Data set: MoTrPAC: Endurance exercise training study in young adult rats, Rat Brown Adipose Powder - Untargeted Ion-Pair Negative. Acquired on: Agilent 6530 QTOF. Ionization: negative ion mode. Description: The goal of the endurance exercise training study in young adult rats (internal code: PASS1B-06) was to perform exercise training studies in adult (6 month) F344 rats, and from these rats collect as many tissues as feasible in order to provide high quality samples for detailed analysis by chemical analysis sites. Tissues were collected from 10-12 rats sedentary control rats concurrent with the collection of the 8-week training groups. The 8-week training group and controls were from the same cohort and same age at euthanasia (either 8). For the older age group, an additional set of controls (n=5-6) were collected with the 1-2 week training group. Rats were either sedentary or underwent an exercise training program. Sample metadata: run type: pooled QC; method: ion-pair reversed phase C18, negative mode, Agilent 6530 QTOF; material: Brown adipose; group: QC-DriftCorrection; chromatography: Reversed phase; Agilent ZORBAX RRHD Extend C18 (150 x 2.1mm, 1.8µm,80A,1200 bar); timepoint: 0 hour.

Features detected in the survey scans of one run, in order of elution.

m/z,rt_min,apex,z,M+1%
857.054,13.54,2.8e3,-,-
636.033,13.54,2.8e3,-,-
812.040,13.54,2.5e3,-,-
326.122,13.56,8.2e3,-,-
527.297,13.56,7.7e3,1,35
464.302,13.56,7.7e3,1,31
661.033,13.56,6.3e3,1,48
693.037,13.56,5.8e3,-,-
729.037,13.56,5.4e3,-,-
755.043,13.56,5.4e3,1,51
779.044,13.56,5.1e3,-,-
743.039,13.56,5.1e3,1,55
737.040,13.56,4.9e3,1,62
771.044,13.56,4.8e3,-,-
753.044,13.56,4.6e3,-,-
671.031,13.56,4.5e3,-,-
767.045,13.56,4.1e3,-,-
821.046,13.56,4.1e3,-,-
831.052,13.56,4.0e3,-,-
688.040,13.56,3.9e3,-,-
664.034,13.56,3.8e3,-,-
833.051,13.56,3.7e3,-,-
616.031,13.56,3.6e3,-,-
553.014,13.56,3.5e3,-,-
652.033,13.56,3.4e3,-,-
786.052,13.56,3.4e3,-,-
734.045,13.56,3.3e3,-,-
855.055,13.56,3.0e3,-,-
816.055,13.56,2.8e3,-,-
861.057,13.56,2.8e3,-,-
698.037,13.56,2.7e3,-,-
838.056,13.56,2.4e3,-,-
637.021,13.57,5.8e3,-,-
681.029,13.57,5.6e3,-,-
769.044,13.57,5.5e3,-,-
617.017,13.57,5.3e3,-,-
707.038,13.57,4.9e3,-,-
797.046,13.57,4.7e3,-,-
703.037,13.57,4.5e3,-,-
593.020,13.57,4.5e3,-,-
811.051,13.57,4.2e3,-,-
809.048,13.57,4.1e3,-,-
799.048,13.57,3.7e3,-,-
323.147,13.57,3.6e3,-,-
624.027,13.57,3.5e3,-,-
666.037,13.57,3.5e3,-,-
690.043,13.57,3.3e3,-,-
598.033,13.57,3.2e3,-,-
596.031,13.57,3.2e3,-,-
718.044,13.57,2.7e3,-,-
770.056,13.57,2.6e3,-,-
475.005,13.57,2.6e3,-,-
453.003,13.57,2.5e3,-,-
865.060,13.57,2.5e3,1,65
590.025,13.57,2.4e3,-,-
416.277,13.57,2.3e3,-,-
619.023,13.59,7.4e3,-,-
787.046,13.59,6.4e3,1,49
713.030,13.59,6.1e3,1,54
510.129,13.59,6.0e3,-,-
709.037,13.59,5.6e3,-,-
731.033,13.59,5.5e3,-,-
705.037,13.59,5.2e3,-,-
565.015,13.59,4.7e3,-,-
777.042,13.59,4.7e3,-,-
585.018,13.59,4.4e3,-,-
793.047,13.59,4.1e3,-,-
781.046,13.59,4.1e3,-,-
823.051,13.59,4.1e3,1,53
634.033,13.59,3.7e3,-,-
617.087,13.59,3.7e3,-,-
676.040,13.59,3.3e3,-,-
698.046,13.59,3.1e3,-,-
869.058,13.59,3.1e3,-,-
752.042,13.59,2.9e3,-,-
762.050,13.59,2.7e3,-,-
602.026,13.59,2.6e3,-,-
804.055,13.59,2.6e3,-,-
447.134,13.61,1.2e4,1,19
695.032,13.61,5.6e3,-,-
719.029,13.61,5.1e3,-,-
775.042,13.61,4.8e3,-,-
532.112,13.61,3.9e3,-,-
600.025,13.61,3.2e3,-,-
768.053,13.61,2.8e3,-,-
683.033,13.62,6.1e3,1,56
725.039,13.62,5.2e3,-,-
699.027,13.62,4.8e3,-,-
627.020,13.62,4.2e3,-,-
653.022,13.62,4.2e3,-,-
157.123,13.62,3.9e3,-,-
702.045,13.62,3.4e3,-,-
543.011,13.62,3.3e3,-,-
664.353,13.62,2.9e3,-,-
770.050,13.62,2.6e3,-,-
701.033,13.64,5.9e3,-,-
751.040,13.64,5.5e3,-,-
711.034,13.64,5.4e3,-,-
721.041,13.64,4.8e3,-,-
677.030,13.64,4.8e3,-,-
763.037,13.64,4.5e3,-,-
817.053,13.64,4.2e3,-,-
551.011,13.64,4.2e3,-,-
708.041,13.64,3.6e3,-,-
473.267,13.64,3.5e3,-,-
712.046,13.64,3.3e3,-,-
658.036,13.64,3.3e3,-,-
780.050,13.64,3.1e3,-,-
550.017,13.64,2.7e3,-,-
848.065,13.64,2.5e3,-,-
854.055,13.64,2.4e3,-,-
727.033,13.66,6.0e3,-,-
765.042,13.66,5.3e3,-,-
445.200,13.66,4.1e3,-,-
720.041,13.66,3.5e3,-,-
696.037,13.66,3.4e3,-,-
742.045,13.66,3.3e3,-,-
676.047,13.66,3.0e3,-,-
525.007,13.66,2.9e3,-,-
782.054,13.66,2.9e3,-,-
648.025,13.66,2.9e3,-,-
774.046,13.66,2.8e3,-,-
513.007,13.66,2.8e3,-,-
778.043,13.66,2.7e3,-,-
754.047,13.66,2.7e3,-,-
499.009,13.66,2.3e3,-,-
747.042,13.67,5.2e3,1,61
685.028,13.67,4.6e3,-,-
430.292,13.67,3.8e3,-,-
716.042,13.67,3.6e3,-,-
764.050,13.67,2.7e3,-,-
790.050,13.67,2.7e3,-,-
830.060,13.67,2.5e3,-,-
996.742,13.69,9.8e3,-,-
362.158,13.69,7.8e3,-,-
231.943,13.69,7.3e3,-,-
359.185,13.69,5.9e3,-,-
669.027,13.69,5.7e3,-,-
674.042,13.69,3.7e3,-,-
575.015,13.69,3.7e3,-,-
694.041,13.69,3.5e3,-,-
706.039,13.69,3.3e3,-,-
704.047,13.69,3.3e3,-,-
726.037,13.69,3.1e3,-,-
700.036,13.69,2.9e3,-,-
826.046,13.69,2.9e3,-,-
712.036,13.69,2.8e3,-,-
527.005,13.69,2.5e3,-,-
820.055,13.69,2.5e3,-,-
598.025,13.69,2.3e3,-,-
459.091,13.69,2.3e3,-,-
1081.719,13.71,8.0e3,-,-
1166.696,13.71,6.4e3,-,-
733.036,13.71,5.7e3,-,-
585.011,13.71,3.4e3,1,60
806.053,13.71,3.3e3,-,-
766.050,13.71,3.1e3,-,-
784.054,13.71,2.8e3,-,-
817.061,13.71,2.8e3,1,82
772.049,13.71,2.8e3,-,-
503.003,13.71,2.5e3,-,-
808.049,13.71,2.4e3,-,-
822.056,13.71,2.3e3,-,-
710.041,13.72,3.9e3,-,-
722.046,13.72,3.2e3,-,-
827.040,13.72,3.1e3,1,72
798.054,13.72,2.9e3,-,-
796.051,13.72,2.8e3,-,-
539.007,13.72,2.7e3,-,-
623.009,13.74,4.2e3,-,-
577.012,13.74,3.3e3,-,-
819.044,13.74,2.6e3,-,-
500.252,13.74,2.4e3,-,-
622.027,13.74,2.3e3,-,-
537.343,13.76,7.1e3,1,50
651.021,13.76,4.4e3,-,-
728.041,13.76,3.9e3,-,-
807.044,13.76,3.4e3,-,-
826.034,13.76,3.2e3,-,-
670.032,13.76,2.8e3,-,-
688.040,13.76,2.7e3,-,-
517.007,13.76,2.3e3,-,-
141.017,13.77,5.1e3,-,-
589.013,13.77,3.5e3,-,-
746.044,13.77,3.2e3,-,-
732.048,13.77,2.8e3,-,-
754.057,13.77,2.6e3,-,-
612.021,13.77,2.4e3,-,-
840.052,13.77,2.4e3,-,-
630.023,13.77,2.3e3,-,-
62.986,13.77,2.2e3,-,-
1019.703,13.79,9.2e3,1,55
838.543,13.79,7.6e3,1,75
515.314,13.79,5.2e3,-,-
621.361,13.79,4.2e3,-,-
649.018,13.79,4.0e3,1,66
782.481,13.79,4.0e3,-,-
525.343,13.79,3.8e3,-,-
796.494,13.79,3.7e3,1,68
673.017,13.79,3.4e3,-,-
445.301,13.79,3.0e3,-,-
724.036,13.79,2.7e3,-,-
748.043,13.79,2.7e3,-,-
868.064,13.81,4.8e3,-,-
323.186,13.81,4.4e3,-,-
834.056,13.81,3.2e3,-,-
559.003,13.81,2.7e3,-,-
712.411,13.81,2.6e3,-,-
720.030,13.81,2.5e3,-,-
710.032,13.81,2.4e3,-,-
511.004,13.81,2.4e3,-,-
841.044,13.81,2.4e3,-,-
255.160,13.82,6.5e3,-,-
721.036,13.82,3.5e3,-,-
793.051,13.82,2.6e3,-,-
964.269,13.84,3.1e3,-,-
781.039,13.84,2.3e3,-,-
537.004,13.84,2.3e3,-,-
496.304,13.86,6.2e3,1,26
953.044,13.86,4.2e3,-,-
484.275,13.86,3.2e3,-,-
988.269,13.86,3.1e3,-,-
567.010,13.86,2.3e3,-,-
746.031,13.87,2.4e3,-,-
287.121,13.89,1.0e4,-,-
407.279,13.89,4.2e3,-,-
699.019,13.89,3.4e3,-,-
492.257,13.89,3.4e3,-,-
514.360,13.89,3.2e3,-,-
472.256,13.89,2.6e3,-,-
1123.003,13.91,3.9e3,-,-
731.020,13.91,3.0e3,-,-
737.029,13.91,2.7e3,-,-
758.033,13.91,2.5e3,-,-
911.762,13.92,1.1e4,-,-
1166.695,13.92,7.1e3,-,-
475.284,13.92,4.5e3,-,-
1075.046,13.92,2.6e3,-,-
1038.021,13.94,4.0e3,-,-
1167.057,13.94,2.3e3,-,-
1187.057,13.94,2.3e3,-,-
1121.051,13.94,2.3e3,-,-
668.993,13.99,2.4e3,-,-
648.993,13.99,2.3e3,-,-
654.989,13.99,2.2e3,-,-
868.028,14.04,4.8e3,-,-
1081.005,14.04,3.3e3,-,-
1195.016,14.04,3.0e3,-,-
997.003,14.04,2.5e3,-,-
132.919,14.06,5.3e3,-,-
391.271,14.06,3.7e3,-,-
1099.008,14.06,3.1e3,-,-
1161.017,14.06,2.7e3,-,-
402.280,14.06,2.6e3,-,-
472.241,14.07,4.1e3,-,-
1052.993,14.07,3.7e3,-,-
141.011,14.07,3.4e3,-,-
581.242,14.07,2.8e3,-,-
1115.008,14.07,2.8e3,-,-
1029.007,14.07,2.8e3,-,-
1135.014,14.07,2.7e3,-,-
1107.015,14.07,2.6e3,-,-
1111.013,14.07,2.5e3,-,-
1151.008,14.09,3.9e3,-,-
1092.999,14.09,3.5e3,-,-
1121.011,14.09,3.0e3,-,-
1037.002,14.09,2.5e3,-,-
959.001,14.09,2.3e3,-,-
1084.997,14.11,3.4e3,1,67
1034.999,14.11,3.1e3,-,-
918.984,14.11,2.4e3,-,-
938.981,14.11,2.3e3,-,-
1166.643,14.12,9.2e3,-,-
1116.999,14.12,3.6e3,-,-
467.263,14.12,3.6e3,-,-
1062.999,14.12,2.9e3,-,-
494.272,14.12,2.8e3,-,-
471.241,14.14,8.6e3,-,-
316.907,14.14,7.9e3,-,-
1114.995,14.14,3.6e3,-,-
1104.021,14.14,2.8e3,-,-
1045.005,14.14,2.7e3,-,-
955.004,14.14,2.4e3,-,-
1090.015,14.14,2.2e3,-,-
1197.005,14.16,3.5e3,-,-
1164.999,14.16,3.4e3,-,-
1078.993,14.16,3.4e3,-,-
1143.000,14.16,3.4e3,-,-
1129.000,14.16,3.3e3,-,-
1134.999,14.16,3.3e3,-,-
1058.998,14.16,3.2e3,-,-
1086.996,14.16,3.0e3,-,-
1002.993,14.16,2.8e3,-,-
295.124,14.16,2.5e3,-,-
1081.670,14.17,1.1e4,1,11
1157.006,14.17,3.7e3,-,-
1080.993,14.17,3.5e3,-,-
1070.999,14.17,3.5e3,-,-
1088.994,14.17,3.4e3,-,-
1095.005,14.17,3.3e3,1,73
1075.001,14.17,3.3e3,-,-
1126.996,14.17,3.2e3,-,-
1012.988,14.17,2.9e3,-,-
1162.025,14.17,2.8e3,-,-
1017.003,14.17,2.5e3,-,-
1150.022,14.17,2.3e3,-,-
962.993,14.17,2.3e3,-,-
988.010,14.17,2.3e3,-,-
485.257,14.17,2.3e3,-,-
130.939,14.19,1.2e4,-,-
952.998,14.19,6.0e3,-,-
1112.010,14.19,3.8e3,-,-
1181.004,14.19,3.6e3,-,-
1155.002,14.19,3.5e3,-,-
1173.003,14.19,3.3e3,-,-
1044.992,14.19,3.2e3,-,-
1058.987,14.19,3.2e3,-,-
1042.993,14.19,3.2e3,-,-
1008.987,14.19,2.9e3,-,-
910.973,14.19,2.9e3,-,-
249.139,14.19,2.9e3,-,-
1010.991,14.19,2.8e3,-,-
1006.989,14.19,2.7e3,-,-
970.001,14.19,2.4e3,-,-
231.934,14.21,7.5e3,-,-
1131.002,14.21,3.6e3,-,-
1149.000,14.21,3.5e3,-,-
1120.994,14.21,3.5e3,-,-
1056.995,14.21,3.4e3,-,-
1100.998,14.21,3.3e3,-,-
1030.000,14.21,3.2e3,-,-
1076.996,14.21,3.2e3,-,-
1066.999,14.21,3.1e3,-,-
992.991,14.21,2.7e3,-,-
998.990,14.21,2.7e3,-,-
988.994,14.21,2.6e3,-,-
978.986,14.21,2.4e3,-,-
564.270,14.22,1.2e4,1,31
283.124,14.22,5.1e3,-,-
1160.998,14.22,4.4e3,-,-
1145.001,14.22,3.7e3,-,-
1183.003,14.22,3.7e3,-,-
1193.002,14.22,3.6e3,-,-
1054.993,14.22,3.6e3,-,-
1098.998,14.22,3.5e3,-,-
1159.002,14.22,3.5e3,-,-
1096.995,14.22,3.5e3,-,-
1137.001,14.22,3.5e3,-,-
1195.000,14.22,3.4e3,1,96
1185.001,14.22,3.4e3,-,-
1064.995,14.22,3.3e3,-,-
1170.006,14.22,3.1e3,-,-
1018.990,14.22,2.8e3,-,-
970.002,14.22,2.8e3,-,-
974.984,14.22,2.7e3,-,-
1004.992,14.22,2.7e3,-,-
1016.254,14.22,2.7e3,1,62
966.991,14.22,2.4e3,-,-
1037.987,14.24,5.9e3,1,60
553.277,14.24,5.5e3,1,47
1152.999,14.24,3.4e3,-,-
1046.995,14.24,3.4e3,-,-
1072.995,14.24,3.3e3,-,-
1102.995,14.24,3.3e3,-,-
976.986,14.24,3.1e3,-,-
1178.995,14.24,3.1e3,-,-
1016.993,14.24,3.1e3,-,-
1094.991,14.24,3.0e3,-,-
825.984,14.24,2.4e3,-,-
978.990,14.24,2.2e3,-,-
1068.995,14.26,3.8e3,-,-
1162.999,14.26,3.7e3,-,-
1133.000,14.26,3.6e3,-,-
1060.992,14.26,3.5e3,-,-
1074.991,14.26,3.4e3,-,-
1187.002,14.26,3.3e3,-,-
1082.993,14.26,3.2e3,-,-
1105.002,14.26,3.2e3,-,-
1048.998,14.26,3.1e3,-,-
998.002,14.26,2.9e3,-,-
415.335,14.26,2.7e3,-,-
572.288,14.27,5.6e3,1,39
484.257,14.27,5.3e3,-,-
1122.009,14.27,3.7e3,-,-
1166.008,14.27,3.7e3,1,102
1066.005,14.27,3.5e3,-,-
1171.001,14.27,3.5e3,-,-
1094.006,14.27,3.5e3,-,-
1040.992,14.27,3.5e3,-,-
1119.002,14.27,3.4e3,1,89
1108.998,14.27,3.3e3,1,97
1014.993,14.27,3.3e3,-,-
1116.004,14.27,3.2e3,-,-
1132.015,14.27,3.0e3,-,-
992.003,14.27,2.9e3,-,-
1068.007,14.27,2.8e3,-,-
990.989,14.27,2.8e3,-,-
434.269,14.29,7.1e3,1,25
494.263,14.29,5.1e3,-,-
1138.998,14.29,3.7e3,-,-
